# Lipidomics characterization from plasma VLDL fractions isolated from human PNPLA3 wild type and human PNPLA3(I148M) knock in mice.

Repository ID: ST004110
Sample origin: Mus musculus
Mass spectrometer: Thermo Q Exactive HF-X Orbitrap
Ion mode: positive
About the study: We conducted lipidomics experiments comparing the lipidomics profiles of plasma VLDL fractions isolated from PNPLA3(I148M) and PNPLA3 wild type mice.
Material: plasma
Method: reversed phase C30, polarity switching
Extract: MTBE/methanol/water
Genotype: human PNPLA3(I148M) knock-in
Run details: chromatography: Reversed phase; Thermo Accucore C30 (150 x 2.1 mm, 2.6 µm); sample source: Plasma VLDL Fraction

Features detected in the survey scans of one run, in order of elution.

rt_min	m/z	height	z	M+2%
0.73	228.008	5.2e5	-	-
0.73	443.335	4.4e5	-	-
0.73	487.361	3.8e5	-	-
0.73	371.277	3.7e5	-	-
0.73	681.651	3.3e5	-	-
0.73	399.308	2.9e5	-	-
0.73	223.989	2.9e5	-	-
0.73	415.303	2.8e5	-	-
0.73	305.157	2.7e5	-	-
0.73	336.326	2.6e5	-	-
0.73	457.277	2.6e5	-	-
0.73	205.145	2.5e5	-	-
0.73	685.625	2.4e5	-	-
0.73	256.087	2.4e5	-	-
0.73	429.319	2.3e5	-	-
0.73	203.139	2.1e5	-	-
0.73	223.119	2.1e5	-	-
0.73	243.109	1.9e5	-	-
0.73	286.025	1.9e5	-	-
0.73	243.020	1.8e5	-	-
0.73	223.015	1.8e5	-	-
0.73	244.140	1.8e5	-	-
0.73	207.149	1.6e5	-	-
0.73	257.161	1.6e5	-	-
0.73	266.223	1.6e5	-	-
0.73	222.135	1.6e5	-	-
0.73	298.274	1.5e5	-	-
0.73	400.322	1.5e5	-	-
0.73	374.303	1.4e5	-	-
0.73	216.146	1.4e5	-	-
0.73	217.154	1.3e5	-	-
0.73	211.144	1.3e5	-	-
0.73	243.207	1.3e5	-	-
0.73	241.155	1.2e5	-	-
0.96	286.025	1.3e5	-	-
0.99	316.776	1.3e5	-	-
1.00	371.277	4.9e5	1	-
1.00	313.996	4.0e5	-	-
1.00	208.154	3.7e5	-	-
1.00	415.303	2.7e5	-	-
1.00	206.894	2.6e5	-	-
1.00	429.319	2.5e5	-	-
1.00	218.920	2.4e5	-	-
1.00	487.361	2.2e5	1	-
1.00	314.779	1.8e5	-	-
1.00	349.183	1.8e5	-	-
1.00	256.821	1.7e5	-	-
1.00	254.824	1.7e5	-	-
1.00	430.697	1.6e5	-	-
1.00	372.738	1.5e5	-	-
1.00	432.694	1.4e5	-	-
1.00	374.735	1.4e5	-	-
1.00	490.652	1.3e5	-	-
1.00	275.110	1.3e5	-	-
1.00	208.891	1.3e5	-	-
1.02	355.282	4.5e5	1	-
1.02	443.334	4.2e5	1	-
1.02	300.202	4.1e5	1	-
1.02	245.100	3.7e5	-	-
1.02	399.308	3.5e5	1	-
1.02	272.970	2.1e5	-	-
1.02	385.292	2.0e5	-	-
1.02	457.350	1.8e5	-	-
1.02	369.298	1.6e5	-	-
1.02	244.035	1.4e5	-	-
1.02	289.126	1.3e5	-	-
1.02	575.414	1.3e5	-	-
1.02	413.324	1.3e5	-	-
1.02	203.008	1.2e5	-	-
1.04	341.266	2.7e5	-	-
1.04	425.287	2.0e5	-	-
1.04	313.235	1.2e5	-	-
1.05	201.073	4.9e5	-	-
1.05	217.085	1.5e5	-	-
1.05	342.869	1.3e5	-	-
1.05	303.141	1.2e5	-	-
1.07	201.110	5.5e5	-	-
1.07	215.089	4.5e5	-	-
1.07	255.106	4.3e5	-	-
1.07	275.146	3.5e5	-	-
1.07	245.136	3.4e5	-	-
1.07	257.100	3.1e5	-	-
1.07	259.115	3.0e5	-	-
1.07	296.171	2.3e5	-	-
1.07	457.277	2.1e5	-	-
1.07	240.145	1.9e5	-	-
1.07	289.162	1.5e5	-	-
1.07	254.160	1.4e5	-	-
1.07	226.165	1.3e5	-	-
1.07	298.186	1.3e5	-	-
1.07	342.263	1.2e5	-	-
1.07	251.112	1.2e5	-	-
1.07	231.084	1.2e5	-	-
1.07	270.191	1.1e5	-	-
1.08	229.105	4.2e5	-	-
1.08	240.181	2.9e5	-	-
1.08	209.101	2.9e5	-	-
1.08	531.387	1.2e5	-	-
1.09	259.151	2.6e5	-	-
1.09	251.125	2.6e5	-	-
1.09	271.115	2.6e5	-	-
1.09	284.149	2.2e5	-	-
1.09	267.120	1.7e5	-	-
1.09	241.105	1.7e5	-	-
1.09	209.201	1.7e5	-	-
1.09	269.100	1.2e5	-	-
1.09	311.256	1.1e5	-	-
1.11	250.165	2.0e5	-	-
1.11	263.125	1.9e5	-	-
1.13	255.120	3.2e5	-	-
1.14	260.201	2.8e5	-	-
1.14	301.162	2.7e5	-	-
1.14	325.162	1.9e5	-	-
1.14	235.130	1.9e5	-	-
1.14	239.089	1.9e5	-	-
1.14	222.147	1.9e5	-	-
1.14	290.211	1.7e5	-	-
1.14	307.152	1.6e5	-	-
1.14	323.146	1.4e5	-	-
1.14	244.154	1.3e5	-	-
1.14	228.159	1.2e5	-	-
1.16	331.209	3.5e5	-	-
1.16	230.175	3.2e5	-	-
1.16	259.094	3.0e5	-	-
1.16	313.162	2.7e5	-	-
1.16	283.152	2.5e5	-	-
1.16	287.183	2.2e5	-	-
1.16	234.185	2.1e5	-	-
1.16	238.165	1.9e5	-	-
1.16	287.146	1.9e5	-	-
1.16	258.170	1.9e5	-	-
1.16	329.157	1.7e5	-	-
1.16	224.150	1.5e5	-	-
1.16	246.170	1.5e5	-	-
1.16	268.227	1.5e5	-	-
1.16	208.170	1.5e5	-	-
1.16	291.157	1.4e5	-	-
1.16	327.141	1.4e5	-	-
1.16	339.178	1.2e5	-	-
1.17	265.141	3.3e5	-	-
1.17	340.137	3.2e5	-	-
1.17	266.173	2.7e5	-	-
1.17	210.170	2.6e5	-	-
1.17	267.157	2.4e5	-	-
1.17	346.252	2.0e5	-	-
1.17	415.169	1.5e5	-	-
1.17	249.147	1.3e5	-	-
1.17	212.165	1.3e5	-	-
1.17	241.143	1.3e5	-	-
1.17	341.194	1.3e5	-	-
1.17	369.189	1.2e5	-	-
1.17	245.173	1.2e5	-	-
1.19	315.084	5.4e5	-	-
1.19	281.173	2.6e5	-	-
1.19	266.196	2.6e5	-	-
1.19	329.193	2.4e5	-	-
1.19	321.166	2.3e5	-	-
1.19	297.131	2.1e5	-	-
1.19	254.137	2.1e5	-	-
1.19	268.212	2.1e5	-	-
1.19	311.146	2.1e5	-	-
1.19	246.185	2.0e5	-	-
1.19	279.157	1.8e5	-	-
1.19	216.159	1.8e5	-	-
1.19	206.118	1.8e5	-	-
1.19	296.207	1.6e5	-	-
1.19	204.175	1.6e5	-	-
1.19	263.149	1.6e5	-	-
1.19	327.178	1.4e5	-	-
1.19	338.217	1.3e5	-	-
1.19	249.170	1.3e5	-	-
1.19	290.196	1.3e5	-	-
1.19	242.175	1.2e5	-	-
1.19	326.254	1.1e5	-	-
1.21	365.192	5.0e5	-	-
1.21	243.157	4.0e5	-	-
1.21	252.217	4.0e5	-	-
1.21	280.176	3.4e5	-	-
1.21	280.212	3.3e5	-	-
1.21	318.191	2.9e5	-	-
1.21	296.243	2.5e5	-	-
1.21	309.167	2.5e5	-	-
1.21	225.149	2.4e5	-	-
1.21	293.109	2.4e5	-	-
1.21	309.227	2.3e5	-	-
1.21	269.173	2.3e5	-	-
1.21	293.172	2.3e5	-	-
1.21	236.163	2.2e5	-	-
1.21	308.207	2.0e5	-	-
1.21	292.176	2.0e5	-	-
1.21	304.175	1.9e5	-	-
1.21	228.138	1.9e5	-	-
1.21	309.131	1.9e5	-	-
1.21	575.232	1.8e5	-	-
1.21	227.164	1.8e5	-	-
1.21	238.201	1.7e5	-	-
1.21	263.162	1.7e5	-	-
1.21	256.154	1.7e5	-	-
1.21	272.186	1.7e5	-	-
1.21	286.238	1.5e5	-	-
1.21	301.198	1.5e5	-	-
1.21	239.164	1.5e5	-	-
1.21	288.217	1.5e5	-	-
1.21	373.220	1.4e5	-	-
1.21	325.199	1.4e5	-	-
1.21	211.169	1.4e5	-	-
1.21	251.164	1.4e5	-	-
1.21	213.148	1.4e5	-	-
1.21	313.198	1.3e5	-	-
1.21	304.212	1.3e5	-	-
1.21	288.196	1.3e5	-	-
1.21	260.149	1.3e5	-	-
1.21	286.201	1.2e5	-	-
1.21	353.194	1.2e5	-	-
1.22	214.180	3.4e5	-	-
1.22	285.167	3.3e5	-	-
1.22	336.202	2.2e5	-	-
1.22	265.201	2.2e5	-	-
1.22	223.169	2.2e5	-	-
1.22	235.190	2.1e5	-	-
1.22	221.175	2.1e5	-	-
1.22	350.181	1.9e5	-	-
1.22	306.290	1.9e5	-	-
1.22	368.264	1.8e5	-	-
1.22	260.186	1.8e5	-	-
1.22	220.170	1.7e5	-	-
1.22	297.167	1.7e5	-	-
1.22	295.188	1.6e5	-	-
1.22	228.232	1.6e5	-	-
1.22	337.197	1.5e5	-	-
1.22	311.184	1.5e5	-	-
1.22	282.228	1.4e5	-	-
1.22	306.191	1.4e5	-	-
1.22	307.188	1.4e5	-	-
1.22	384.296	1.2e5	-	-
1.22	235.165	1.2e5	-	-
1.24	257.172	2.8e5	-	-
1.24	324.238	1.9e5	-	-
1.24	206.154	1.6e5	-	-
1.24	302.196	1.6e5	-	-
1.24	258.206	1.6e5	-	-
1.24	253.179	1.5e5	-	-
1.24	278.154	1.5e5	-	-
1.24	284.186	1.3e5	-	-
1.25	310.235	1.7e5	-	-
1.25	326.196	1.7e5	-	-
1.25	241.180	1.5e5	-	-
1.25	283.189	1.3e5	-	-
1.25	292.212	1.2e5	-	-
1.27	279.217	2.7e5	-	-
1.27	272.222	1.8e5	-	-
1.27	244.227	1.8e5	-	-
1.27	277.178	1.4e5	-	-
1.27	302.233	1.3e5	-	-
1.27	378.212	1.3e5	-	-
1.28	255.195	1.4e5	-	-
1.28	211.110	1.3e5	-	-
1.33	295.153	4.4e5	-	-
1.33	393.286	4.2e5	-	-
1.33	312.180	2.7e5	-	-
1.33	376.259	2.4e5	-	-
1.33	340.212	2.3e5	-	-
1.33	436.317	1.4e5	-	-
1.34	294.228	4.0e5	-	-
1.34	310.165	2.4e5	-	-
1.34	293.137	1.8e5	-	-
1.34	321.227	1.3e5	-	-
1.36	255.157	5.3e5	-	-
1.36	338.254	4.5e5	-	-
1.36	343.209	2.5e5	-	-
1.36	338.196	2.3e5	-	-
1.36	277.201	1.8e5	-	-
1.36	322.259	1.3e5	-	-
1.36	242.212	1.3e5	-	-
1.36	256.169	1.2e5	-	-
1.37	225.196	1.9e5	-	-
1.37	381.131	1.5e5	-	-
1.39	327.008	1.7e5	-	-
1.42	226.012	4.9e5	-	-
1.42	242.035	4.4e5	-	-
1.42	228.008	1.8e5	-	-
1.42	256.087	1.6e5	-	-
1.43	227.201	1.3e5	-	-
1.43	403.186	1.2e5	-	-
1.45	209.154	2.4e5	-	-
1.45	237.185	1.9e5	-	-
1.45	353.079	1.8e5	-	-
1.46	260.201	1.7e5	-	-
1.48	263.201	2.7e5	1	-
1.48	303.194	1.5e5	-	-
1.49	272.258	5.6e5	1	-
1.49	298.238	2.8e5	-	-
1.49	324.275	1.7e5	-	-
1.49	243.084	1.6e5	-	-
1.51	307.248	1.6e5	-	-
1.51	200.237	1.5e5	-	-
1.52	250.159	3.1e5	-	-
1.52	214.253	2.0e5	-	-
1.54	242.284	1.3e5	-	-
1.55	250.217	1.5e5	-	-
1.55	328.152	1.4e5	-	-
1.57	258.186	1.3e5	-	-
1.58	209.190	1.9e5	-	-
1.58	274.216	1.5e5	-	-
1.60	271.169	2.3e5	1	-
1.60	337.235	1.7e5	-	-
1.60	360.978	1.4e5	-	-
1.63	258.222	2.9e5	1	-
1.63	358.980	2.3e5	-	-
1.63	332.280	1.2e5	-	-
1.64	289.237	3.1e5	-	-
1.64	268.191	3.0e5	-	-
1.64	340.139	1.9e5	-	-
1.64	329.209	1.7e5	-	-
1.64	307.227	1.5e5	-	-
1.66	289.216	1.5e5	-	-
1.66	413.230	1.5e5	-	-
1.66	287.201	1.4e5	-	-
1.69	264.175	3.1e5	-	-
1.69	257.099	1.5e5	-	-
1.69	324.253	1.3e5	-	-
1.72	201.008	1.6e5	-	-
1.75	381.110	3.2e5	-	-
1.75	321.242	1.4e5	-	-
1.78	387.191	1.4e5	-	-
1.78	416.206	1.3e5	-	-
1.79	431.218	4.5e5	1	-
1.81	403.247	2.2e5	1	-
1.81	417.405	1.4e5	-	-
1.87	211.110	2.6e5	-	-
1.87	311.209	2.2e5	-	-
1.87	313.143	2.1e5	1	-
1.87	354.300	1.8e5	-	-
1.87	331.225	1.7e5	-	-
1.88	312.230	4.0e5	1	-
1.88	309.242	3.6e5	1	-
1.88	326.269	3.0e5	1	-
1.88	355.235	2.7e5	-	-
1.88	330.180	1.9e5	-	-
1.88	273.221	1.4e5	-	-
1.88	288.232	1.4e5	-	-
1.89	289.154	1.4e5	-	-
1.91	271.115	1.1e5	-	-
1.92	455.421	4.9e5	1	-
1.92	316.321	1.4e5	-	-
1.95	444.308	2.9e5	1	-
1.95	299.162	2.7e5	1	-
1.95	302.305	2.4e5	-	-
1.95	383.204	1.9e5	-	-
1.97	378.321	4.4e5	1	-
1.97	487.315	2.8e5	1	-
1.98	443.289	2.1e5	-	-
2.00	209.081	2.9e5	-	-
2.01	324.217	5.5e5	1	-
2.01	342.168	3.2e5	-	-
2.01	205.086	2.6e5	-	-
2.01	265.143	2.3e5	-	-
2.01	317.115	1.4e5	-	-
2.01	367.223	1.3e5	1	-
2.04	620.438	1.4e5	-	-
2.06	475.447	3.0e5	1	-
2.06	273.185	2.0e5	-	-
2.07	228.269	1.8e5	-	-
2.07	576.411	1.6e5	-	-
2.11	532.385	1.6e5	-	-
2.11	572.437	1.4e5	-	-
2.12	488.358	1.8e5	-	-
2.13	528.411	1.9e5	1	-
2.13	444.332	1.3e5	-	-
2.15	388.398	2.0e5	-	-
2.16	440.359	2.9e5	1	-
2.16	484.385	2.5e5	-	-
2.16	352.306	1.1e5	-	-
2.18	308.279	1.6e5	-	-
2.21	501.463	2.9e5	1	-
2.21	396.332	2.4e5	-	-
2.21	290.075	1.3e5	-	-
2.22	302.248	2.7e5	1	-
2.24	577.385	1.6e5	1	-
2.25	247.227	1.2e5	-	-
2.29	269.209	2.2e5	-	-
2.29	343.368	1.4e5	-	-
2.40	614.449	1.3e5	-	-
2.42	570.422	1.1e5	-	-
2.43	369.384	1.2e5	-	-
2.46	329.211	2.5e5	1	-
2.46	526.398	1.6e5	1	-
2.46	722.506	1.2e5	1	-
2.48	678.480	2.2e5	1	-
2.49	634.453	3.3e5	1	-
2.51	445.437	3.0e5	1	-
2.51	482.370	1.6e5	-	-
2.54	438.343	1.4e5	-	-
2.55	590.427	4.2e5	1	-
2.55	482.325	1.6e5	-	-
2.58	546.401	5.2e5	1	-
2.58	306.264	2.0e5	-	-
2.58	311.219	1.9e5	-	-
2.58	289.237	1.6e5	-	-
2.58	283.263	1.2e5	-	-
